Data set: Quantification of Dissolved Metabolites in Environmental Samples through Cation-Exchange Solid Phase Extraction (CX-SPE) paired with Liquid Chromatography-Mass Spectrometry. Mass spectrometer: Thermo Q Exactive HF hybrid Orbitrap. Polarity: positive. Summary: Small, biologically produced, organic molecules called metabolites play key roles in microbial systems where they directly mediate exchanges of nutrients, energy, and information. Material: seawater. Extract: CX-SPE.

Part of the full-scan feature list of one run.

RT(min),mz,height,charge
5.97,384.222,1.0e5,-
6.00,319.055,4.6e5,-
6.00,128.131,1.2e5,-
6.00,105.045,1.1e5,-
6.02,199.127,6.0e6,-
6.02,200.134,1.8e6,1
6.02,143.078,4.4e5,1
6.02,142.071,3.8e5,-
6.02,239.139,2.3e5,1
6.03,339.345,1.9e5,-
6.03,196.108,1.0e5,-
6.05,141.074,8.3e7,-
6.05,142.080,2.4e7,1
6.05,138.055,1.2e6,-
6.05,98.091,5.6e5,1
6.05,489.010,1.3e5,-
6.05,98.088,1.1e5,-
6.06,140.068,3.3e5,-
6.06,143.081,1.3e5,-
6.08,119.061,1.0e5,-
6.09,97.084,1.8e6,-
6.09,338.342,7.7e5,-
6.11,212.095,4.1e7,1
6.11,250.988,3.9e6,1
6.11,98.091,5.8e5,-
6.11,404.032,2.4e5,1
6.11,213.094,1.7e5,-
6.11,228.123,1.6e5,-
6.11,168.069,9.8e4,-
6.11,139.059,9.5e4,-
6.12,92.037,2.7e6,-
6.12,117.114,7.1e5,-
6.12,174.137,1.7e5,-
6.12,192.945,1.3e5,-
6.12,422.185,1.2e5,-
6.14,336.181,9.2e4,-
6.15,171.113,2.6e6,1
6.15,181.102,4.0e5,-
6.15,193.095,2.4e5,-
6.15,135.097,1.4e5,-
6.15,127.050,1.2e5,-
6.15,134.090,1.1e5,-
6.26,80.050,1.2e5,-
6.28,354.099,1.7e5,-
6.28,70.066,9.8e4,-
6.32,100.076,2.1e5,-
6.32,105.045,1.2e5,-
6.34,195.027,1.0e5,-
6.37,61.040,2.4e5,-
6.41,124.087,8.2e5,-
6.42,85.077,1.4e5,-
6.51,382.130,1.2e5,-
6.53,405.200,1.2e5,1
6.53,225.033,1.2e5,-
6.55,339.621,1.0e5,-
6.59,114.055,1.0e5,-
6.61,60.058,2.8e5,-
6.64,446.168,1.1e5,-
6.69,445.165,6.9e5,-
6.69,188.092,2.3e5,-
6.70,91.030,2.7e5,-
6.70,420.121,1.0e5,-
6.72,225.207,1.7e5,-
6.83,105.045,1.1e5,-
6.84,423.183,6.1e5,1
6.86,318.123,3.3e5,1
6.86,457.069,1.6e5,1
6.86,421.200,9.8e4,1
6.88,99.056,5.6e5,-
6.88,245.981,3.6e5,1
6.88,287.007,2.3e5,1
6.88,202.017,1.9e5,-
6.89,60.058,2.6e5,-
6.94,105.045,1.1e5,-
6.95,137.046,5.7e5,1
6.97,127.073,1.2e5,-
6.98,132.102,1.2e5,-
7.08,96.064,1.6e5,-
7.09,118.123,1.7e5,-
7.09,144.102,1.0e5,-
7.13,105.045,9.8e4,-
7.17,62.061,2.5e5,-
7.19,75.056,3.0e5,-
7.22,384.110,1.1e5,-
7.22,105.045,9.2e4,-
7.25,76.076,2.2e6,1
7.25,127.073,6.0e5,-
7.27,412.390,1.6e5,1
7.38,117.049,3.4e6,1
7.38,175.102,2.2e5,-
7.38,139.030,1.8e5,-
7.41,133.099,5.0e5,1
7.41,213.123,4.5e5,-
7.41,87.094,2.2e5,-
7.41,112.051,2.0e5,-
7.42,159.077,1.8e5,-
7.45,213.094,1.7e5,-
7.48,100.076,2.4e5,-
7.50,186.124,1.3e6,-
7.50,656.253,1.1e5,-
7.53,128.071,8.9e4,-
7.56,405.200,1.6e5,-
7.56,503.124,1.2e5,1
7.58,62.982,1.7e5,-
7.58,165.988,1.3e5,-
7.58,105.045,1.1e5,-
7.59,239.065,1.3e6,1
7.59,115.948,1.2e5,-
7.61,181.011,8.4e7,1
7.61,180.008,1.5e6,-
7.61,81.045,1.9e5,-
7.62,119.992,1.9e5,-
7.64,100.937,1.1e5,-
7.65,128.954,2.3e5,-
7.65,339.621,2.1e5,-
7.65,187.127,1.4e5,-
7.65,461.139,1.2e5,-
7.65,127.050,9.1e4,-
7.67,87.056,1.7e5,-
7.67,615.262,9.0e4,-
7.70,102.092,2.0e5,-
7.70,93.041,1.5e5,-
7.70,212.033,1.3e5,-
7.71,60.058,3.9e5,-
7.73,105.045,1.2e5,-
7.74,124.100,3.2e7,-
7.74,118.087,9.0e6,1
7.74,123.097,8.2e5,-
7.74,176.139,4.8e5,1
7.74,123.103,2.9e5,-
7.74,126.105,1.1e5,-
7.76,182.153,1.7e6,-
7.79,60.058,3.4e5,-
7.82,230.048,2.0e5,-
7.85,578.275,9.3e4,-
7.87,213.094,1.5e5,-
7.95,412.390,1.3e5,-
7.97,60.058,3.5e5,-
8.06,139.143,1.0e5,-
8.17,109.076,1.8e5,-
8.20,60.058,3.3e5,-
8.25,139.050,2.4e5,-
8.27,60.045,5.7e5,-
8.28,138.055,5.5e5,1
8.30,60.058,3.7e5,-
8.30,62.061,3.2e5,-
8.33,91.030,2.4e5,-
8.33,105.045,1.0e5,-
8.38,88.113,9.6e4,-
8.38,549.071,9.4e4,-
8.41,197.040,3.4e5,1
8.44,213.094,1.6e5,-
8.49,60.058,3.6e5,-
8.52,91.030,2.2e5,-
8.52,105.045,9.8e4,-
8.53,222.113,1.0e5,1
8.58,126.137,9.3e5,1
8.58,80.132,4.3e5,1
8.60,445.165,1.8e6,1
8.61,128.954,2.4e5,-
8.63,231.134,1.7e5,-
8.64,60.045,6.2e5,-
8.71,138.974,9.8e4,-
8.74,155.054,1.5e6,1
8.74,177.036,7.7e5,1
8.75,152.057,9.1e4,-
8.77,60.045,6.5e5,-
8.80,105.045,9.4e4,-
8.81,333.169,1.6e5,-
8.83,122.081,1.9e6,1
8.85,87.056,1.7e5,-
8.85,179.085,1.3e5,-
8.86,121.032,1.7e6,-
8.86,104.071,1.2e6,-
8.86,113.035,2.0e5,-
8.86,271.152,1.6e5,-
8.88,95.024,2.6e5,-
8.88,160.097,1.3e5,-
8.94,412.390,3.3e5,-
8.94,183.965,3.3e5,-
8.94,473.265,3.1e5,1
8.94,395.053,2.2e5,1
8.94,256.107,1.7e5,-
8.94,606.141,1.5e5,1
8.94,432.238,1.0e5,-
8.94,415.212,1.0e5,-
8.94,290.269,9.0e4,-
8.95,270.148,1.6e6,-
8.97,60.045,7.4e5,-
9.02,213.094,1.5e5,-
9.05,109.076,1.5e5,-
9.08,60.045,7.3e5,-
9.13,128.954,2.6e5,-
9.13,62.982,1.7e5,-
9.13,87.056,1.6e5,-
9.14,91.030,2.0e5,-
9.16,100.076,1.8e5,-
9.17,224.128,1.1e5,-
9.19,155.082,2.1e5,1
9.22,60.045,6.7e5,-
